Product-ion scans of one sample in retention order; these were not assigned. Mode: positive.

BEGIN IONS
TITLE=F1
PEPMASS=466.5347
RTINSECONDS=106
164.9311 9
174.0530 9
176.0670 8
184.0751 11
188.1047 13
212.2447 10
214.2477 10
233.0072 13
234.9807 9
235.0264 8
237.1400 9
243.2833 9
246.1005 13
255.0653 12
284.9718 10
294.3124 8
332.2271 7
371.1542 10
390.2077 11
441.0743 12
452.3636 9
466.5364 100
END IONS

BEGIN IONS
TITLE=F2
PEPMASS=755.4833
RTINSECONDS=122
86.1035 10
98.9868 10
129.1196 13
132.0956 10
162.0488 12
184.0716 24
190.0153 9
256.9607 10
264.8499 10
280.1667 10
336.0679 10
372.1620 13
459.2898 9
514.4559 65
576.4952 11
638.4502 52
639.4485 18
639.4960 24
640.5400 10
697.5267 100
698.5236 30
699.5377 11
END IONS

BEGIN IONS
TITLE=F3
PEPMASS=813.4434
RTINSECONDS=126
146.9772 12
148.9075 13
184.0725 100
208.0006 13
341.2853 16
382.9235 12
420.7452 13
514.4634 12
515.5099 15
524.6790 14
586.6882 14
631.5623 15
638.4514 61
639.4549 38
654.8737 13
672.6344 13
673.5227 27
674.5292 17
692.5096 15
697.5279 90
698.5301 57
811.5251 25
END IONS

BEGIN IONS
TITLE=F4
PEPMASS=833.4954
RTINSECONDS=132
104.1024 16
126.0881 14
146.9873 16
167.9186 14
184.0731 100
184.1154 15
229.1391 14
307.1735 14
344.9703 13
359.2411 14
514.4539 27
527.1667 15
539.4420 16
617.1265 16
638.4595 33
639.4596 21
681.9655 13
697.5198 42
697.6070 16
698.5263 29
748.4918 16
828.6646 14
END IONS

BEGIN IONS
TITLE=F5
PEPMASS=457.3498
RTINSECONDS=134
82.9420 11
168.0449 10
184.8881 9
189.0137 7
200.0389 12
210.0897 8
217.1555 7
239.0878 6
249.1504 9
255.1605 7
258.9308 10
275.9470 7
316.1858 6
327.0803 7
341.2038 7
360.7614 8
396.0333 8
398.1645 11
399.2719 9
455.1747 7
455.3148 10
457.3490 100
END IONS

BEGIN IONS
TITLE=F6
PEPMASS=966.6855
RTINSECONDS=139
158.1280 16
164.0034 15
252.2700 21
262.2547 24
264.2681 27
282.2739 15
305.9890 19
347.3159 15
366.3792 25
417.0305 16
610.5923 21
611.5854 37
628.6042 100
629.6052 30
638.4540 17
639.4582 18
697.5233 28
755.4766 18
952.7269 26
953.7222 14
964.3492 14
966.6816 34
END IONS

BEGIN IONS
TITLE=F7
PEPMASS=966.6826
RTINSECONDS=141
137.0978 16
140.0697 14
149.1380 15
172.9142 14
243.1936 22
252.2699 15
262.2509 57
264.2673 63
282.3108 14
492.4769 17
609.5657 15
610.5900 35
612.6075 15
628.6039 100
628.7312 20
629.5886 30
697.5164 24
698.5394 24
790.6483 15
952.7120 17
953.7083 18
966.6840 16
END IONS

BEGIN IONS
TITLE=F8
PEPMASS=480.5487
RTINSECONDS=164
89.1102 7
138.9075 5
174.9984 5
184.8912 13
198.8543 5
202.8998 5
224.0882 5
230.0189 7
232.0524 7
246.9996 5
257.1045 6
271.1306 6
296.8997 5
303.8140 6
304.0462 7
312.2991 5
315.2817 7
320.0968 6
337.1067 11
343.9266 6
478.7394 6
480.5497 100
END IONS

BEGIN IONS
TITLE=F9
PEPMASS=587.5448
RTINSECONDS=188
135.0101 14
147.0864 14
162.9993 12
184.8853 17
203.9975 12
206.8981 14
216.9225 18
216.9683 12
235.0205 14
245.1225 14
260.9470 12
284.8245 12
286.8107 13
346.7936 12
352.1970 12
449.0975 14
460.3305 19
460.6845 15
472.7346 14
519.2650 15
555.3113 12
587.5449 100
END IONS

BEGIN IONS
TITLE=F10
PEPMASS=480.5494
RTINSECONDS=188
85.1013 10
87.9768 10
89.0578 11
107.9650 9
135.1196 12
140.0697 8
172.0344 9
176.0642 11
184.8907 25
199.0507 8
205.0523 11
220.8654 8
226.9482 10
254.2439 12
256.9166 8
283.1295 10
323.1374 10
337.0987 10
363.2618 12
405.7572 8
419.1562 8
480.5471 100
END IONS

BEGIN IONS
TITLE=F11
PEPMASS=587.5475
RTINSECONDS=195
132.9836 6
133.8929 5
135.0039 6
196.8689 6
199.1767 7
216.9240 6
218.0704 5
218.9166 7
240.1001 6
242.8447 5
256.9099 5
321.9095 6
336.0606 6
382.7555 5
458.9406 5
503.0805 5
514.8572 7
515.3264 6
517.3274 5
562.5905 6
585.4551 5
587.5467 100
END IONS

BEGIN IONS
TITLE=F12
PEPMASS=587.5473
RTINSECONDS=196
80.9501 11
82.9501 7
87.9749 6
88.0737 5
162.0490 5
176.0626 6
189.0467 6
195.0124 6
196.8580 9
200.9495 5
209.1315 5
216.9223 6
233.0408 6
267.0937 7
274.9279 7
278.2238 7
302.8310 8
384.0949 6
457.2987 6
530.2576 6
585.0229 6
587.5476 100
END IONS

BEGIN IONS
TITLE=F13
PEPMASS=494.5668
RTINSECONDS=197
129.9047 12
132.0067 14
162.0464 10
163.0018 14
176.0668 15
184.8925 15
197.0815 14
202.1336 15
206.8952 11
233.0286 23
251.0481 12
254.0538 10
270.3229 14
271.0424 10
271.3141 12
282.8251 14
283.1796 11
283.9797 15
314.7809 12
314.9008 11
363.1822 11
494.5643 100
END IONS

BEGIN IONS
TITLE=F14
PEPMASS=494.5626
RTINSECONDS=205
104.0071 6
105.0823 6
147.0283 5
182.8983 5
184.8864 16
196.8633 5
205.1060 5
241.0960 6
242.2889 5
248.7269 6
270.2767 7
285.0489 7
295.9754 6
305.0277 6
307.1213 5
309.0403 7
309.1207 8
337.1217 5
458.3486 6
482.0110 5
492.5511 5
494.5633 100
END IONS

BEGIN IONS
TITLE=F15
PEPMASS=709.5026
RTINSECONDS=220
90.9779 13
104.0054 14
134.0221 17
138.0259 13
145.0900 16
170.1132 17
190.0157 14
220.9573 13
230.1400 13
311.2924 25
327.9193 14
333.2359 17
349.9032 13
352.9067 15
369.8503 15
410.8591 14
439.2320 16
583.9761 13
641.2059 14
641.5103 100
642.5190 19
643.5092 38
END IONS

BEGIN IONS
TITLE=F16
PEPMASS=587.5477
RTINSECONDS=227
90.9777 10
91.0573 10
125.0947 12
135.0109 10
135.0271 10
147.0164 11
148.0112 12
158.9638 11
176.0625 12
192.9173 10
210.0408 11
216.9266 11
248.2383 11
321.1433 10
338.9788 11
352.9060 11
359.2415 11
365.1471 13
396.9321 13
526.5469 11
544.3849 10
587.5456 100
END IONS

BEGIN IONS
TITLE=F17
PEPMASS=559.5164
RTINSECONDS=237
104.0124 10
120.0051 9
157.0699 8
158.9665 8
162.0456 8
163.0045 8
211.0362 8
216.9178 8
226.9479 14
233.0288 11
287.9971 8
310.8889 8
312.1590 8
324.1609 10
329.1585 8
364.8778 8
379.1904 7
389.2354 8
436.9640 10
491.0401 8
554.4359 10
559.5184 100
END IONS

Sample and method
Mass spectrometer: maXis
Run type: blank
Method: C18 reversed-phase, positive ESI, maXis qTOF
Data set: Cross Sectional CF Sputum Samples
